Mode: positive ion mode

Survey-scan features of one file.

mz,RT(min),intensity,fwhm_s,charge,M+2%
143.958,0.08,1.7e1,5,-,-
258.890,0.10,1.3e1,5,-,-
115.962,0.10,7.1e0,6,-,-
102.089,0.12,2.1e1,7,-,-
156.963,0.12,9.9e0,6,-,-
159.961,0.12,7.7e0,4,-,-
135.943,0.16,1.6e1,5,-,-
102.093,0.17,2.3e1,8,-,-
142.958,0.19,1.9e1,9,-,-
241.879,0.19,1.1e1,6,-,-
408.780,0.19,8.1e0,3,-,-
112.955,0.19,8.1e0,6,-,-
114.966,0.25,1.2e1,6,-,-
140.958,0.25,7.1e0,6,-,-
155.003,0.25,1.9e1,5,-,-
100.934,0.25,9.7e0,4,-,-
117.936,0.28,2.4e1,11,-,-
241.881,0.28,9.1e0,4,-,-
118.942,0.29,1.5e1,6,-,-
186.959,0.30,2.8e1,5,-,-
142.966,0.30,1.8e1,5,-,-
112.959,0.30,7.8e0,4,-,-
128.953,0.32,3.5e1,25,-,-
102.090,0.32,2.2e1,4,-,-
182.969,0.35,9.1e0,6,-,-
145.925,0.36,2.2e1,6,-,-
186.954,0.36,2.0e1,8,-,-
303.880,0.37,1.0e1,3,-,-
143.956,0.39,2.2e1,5,-,-
241.884,0.40,8.1e0,4,-,-
143.961,0.41,2.5e1,6,-,-
142.965,0.41,1.5e1,3,-,-
156.962,0.41,8.1e0,3,-,-
163.939,0.41,8.1e0,13,-,-
158.004,0.43,8.1e0,5,-,-
159.965,0.45,9.1e0,5,-,-
102.090,0.46,2.0e1,18,-,-
143.958,0.48,2.5e1,5,-,-
157.999,0.48,9.6e0,4,-,-
195.910,0.50,8.1e0,14,-,-
118.942,0.51,1.5e1,9,-,-
117.937,0.53,2.7e1,13,-,-
107.952,0.54,1.0e1,9,-,-
155.004,0.55,1.9e1,15,-,-
112.963,0.55,1.0e1,8,-,-
142.957,0.56,1.4e1,3,-,-
186.958,0.57,2.2e1,5,-,-
128.950,0.58,3.3e1,7,-,-
139.963,0.58,1.7e1,6,-,-
139.024,0.60,9.1e0,5,-,-
113.963,0.61,4.6e1,7,-,-
145.931,0.61,2.2e1,5,-,-
107.949,0.63,8.1e0,6,-,-
158.964,0.65,4.8e1,5,-,-
118.945,0.66,1.7e1,9,-,-
139.969,0.66,1.4e1,3,-,-
157.031,0.67,6.4e0,3,-,-
146.169,0.68,2.7e1,5,-,-
123.042,0.70,4.4e1,4,-,-
702.774,0.70,2.0e1,2,-,-
386.935,0.70,1.8e1,4,-,-
270.951,0.71,5.0e1,3,-,-
444.835,0.71,4.9e1,3,-,-
643.870,0.71,4.4e1,3,-,-
269.952,0.71,3.9e1,3,-,-
526.906,0.71,3.6e1,3,-,-
132.998,0.71,3.4e1,4,-,-
116.990,0.71,2.4e1,2,-,-
328.897,0.71,1.5e1,3,-,-
100.026,0.72,4.5e1,4,-,-
256.943,0.72,3.1e1,3,-,-
149.955,0.72,2.4e1,3,-,-
113.966,0.72,2.4e1,4,-,-
298.941,0.72,2.0e1,3,-,-
224.909,0.72,1.7e1,3,-,-
156.017,0.72,1.6e1,3,-,-
117.947,0.73,3.4e1,4,-,-
1165.458,0.77,4.8e1,2,-,-
1202.422,0.78,4.7e1,2,-,-
866.583,0.78,3.8e1,3,-,-
921.558,0.78,3.6e1,2,-,-
1088.459,0.78,3.6e1,4,-,-
1384.356,0.79,5.3e1,2,-,-
1257.394,0.79,2.9e1,3,-,-
1188.431,0.80,3.9e1,3,-,-
756.571,0.81,5.4e1,2,-,-
279.047,0.84,1.4e1,3,-,-
416.873,0.85,1.3e1,3,-,-
118.087,0.87,4.5e1,3,-,-
130.967,0.88,2.0e1,4,-,-
161.091,0.93,4.2e1,4,-,-
134.043,0.93,3.9e1,5,-,-
193.074,0.93,3.7e1,2,-,-
120.065,0.93,2.0e1,6,-,-
264.023,0.94,3.3e1,6,-,-
187.105,0.94,3.0e1,2,-,-
115.038,0.94,2.8e1,5,-,-
143.033,0.94,1.7e1,5,-,-
112.051,0.95,4.6e1,3,-,-
109.029,0.95,4.2e1,2,-,-
189.042,0.95,2.9e1,4,-,-
414.045,0.96,4.5e1,3,-,-
152.054,0.96,4.4e1,3,-,-
175.111,0.96,2.8e1,2,-,-
184.072,0.96,1.4e1,5,-,-
837.130,0.96,5.4e1,5,-,-
495.013,0.97,3.6e1,7,-,-
337.090,0.97,3.0e1,3,-,-
531.053,0.98,3.5e1,6,-,-
397.039,0.98,2.4e1,3,-,-
500.113,0.98,1.1e1,3,-,-
494.005,1.00,2.1e1,5,-,-
486.030,1.00,1.4e1,5,-,-
897.072,1.00,1.1e1,2,-,-
321.963,1.01,1.9e1,3,-,-
189.036,1.01,2.3e1,4,-,-
519.004,1.02,1.6e1,5,-,-
174.895,1.02,1.3e1,5,-,-
501.033,1.02,1.2e1,3,-,-
141.962,1.05,2.1e1,6,-,-
130.968,1.05,9.1e0,4,-,-
369.009,1.06,1.4e1,8,-,-
143.958,1.06,9.1e0,4,-,-
357.942,1.06,7.9e0,4,-,-
495.011,1.08,2.1e1,3,-,-
152.060,1.08,1.0e1,3,-,-
145.957,1.08,7.1e0,6,-,-
102.054,1.09,1.0e1,4,-,-
277.033,1.10,4.6e1,4,-,-
231.970,1.10,1.8e1,8,-,-
185.956,1.10,7.1e0,5,-,-
321.962,1.11,3.2e1,5,-,-
115.040,1.11,1.5e1,7,-,-
322.973,1.12,5.0e1,5,-,-
159.947,1.12,1.3e1,6,-,-
146.089,1.12,8.1e0,4,-,-
213.960,1.12,7.1e0,3,-,-
189.039,1.12,1.8e1,10,-,-
147.080,1.13,1.9e1,5,-,-
334.971,1.13,1.3e1,2,-,-
531.066,1.13,1.2e1,5,-,-
104.067,1.14,7.1e0,4,-,-
363.005,1.15,2.8e1,5,-,-
130.964,1.15,1.4e1,6,-,-
276.116,1.16,3.4e1,5,-,-
147.076,1.16,1.7e1,4,-,-
264.021,1.16,1.1e1,3,-,-
134.041,1.16,9.6e0,3,-,-
215.974,1.17,7.1e0,4,-,-
382.083,1.18,2.0e1,5,-,-
102.092,1.18,1.9e1,17,-,-
115.036,1.18,1.7e1,4,-,-
143.032,1.19,1.5e1,9,-,-
161.045,1.19,8.1e0,5,-,-
114.969,1.20,9.9e0,5,-,-
396.026,1.23,1.8e1,6,-,-
143.025,1.23,8.1e0,5,-,-
130.970,1.23,2.0e1,7,-,-
365.109,1.23,1.7e1,4,-,-
128.948,1.24,2.2e1,3,-,-
145.921,1.24,7.1e0,3,-,-
152.053,1.26,3.8e1,2,-,-
118.946,1.26,8.1e0,4,-,-
460.204,1.28,2.9e1,4,-,-
158.962,1.28,2.9e1,9,-,-
264.018,1.28,8.2e0,5,-,-
406.989,1.29,1.0e1,3,-,-
119.085,1.29,1.0e1,5,-,-
145.960,1.29,1.7e1,4,-,-
136.061,1.30,4.5e1,2,-,-
189.039,1.30,2.4e1,7,-,-
350.071,1.30,2.4e1,2,-,-
101.022,1.30,1.4e1,5,-,-
273.961,1.30,7.3e0,3,-,-
364.064,1.31,5.0e1,5,-,-
143.037,1.31,1.2e1,3,-,-
161.088,1.32,4.2e1,4,-,-
130.969,1.32,2.1e1,2,-,-
129.018,1.32,1.1e1,7,-,-
166.995,1.34,9.1e0,3,-,-
128.953,1.34,2.5e1,15,-,-
148.059,1.34,2.0e1,11,-,-
117.935,1.36,1.3e1,5,-,-
113.962,1.37,2.8e1,10,-,-
158.961,1.37,2.8e1,10,-,-
155.008,1.38,1.3e1,4,-,-
127.038,1.38,1.0e1,4,-,-
141.956,1.39,4.9e1,5,-,-
143.957,1.39,1.4e1,3,-,-
287.970,1.39,7.1e0,6,-,-
115.038,1.40,1.1e1,7,-,-
365.103,1.40,7.1e0,4,-,-
104.053,1.42,2.8e1,4,-,-
101.022,1.42,6.3e0,5,-,-
123.056,1.44,1.1e1,4,-,-
114.970,1.44,1.0e1,8,-,-
117.940,1.44,7.7e0,6,-,-
152.056,1.45,8.1e0,3,-,-
149.951,1.45,8.1e0,6,-,-
187.015,1.46,1.9e1,5,-,-
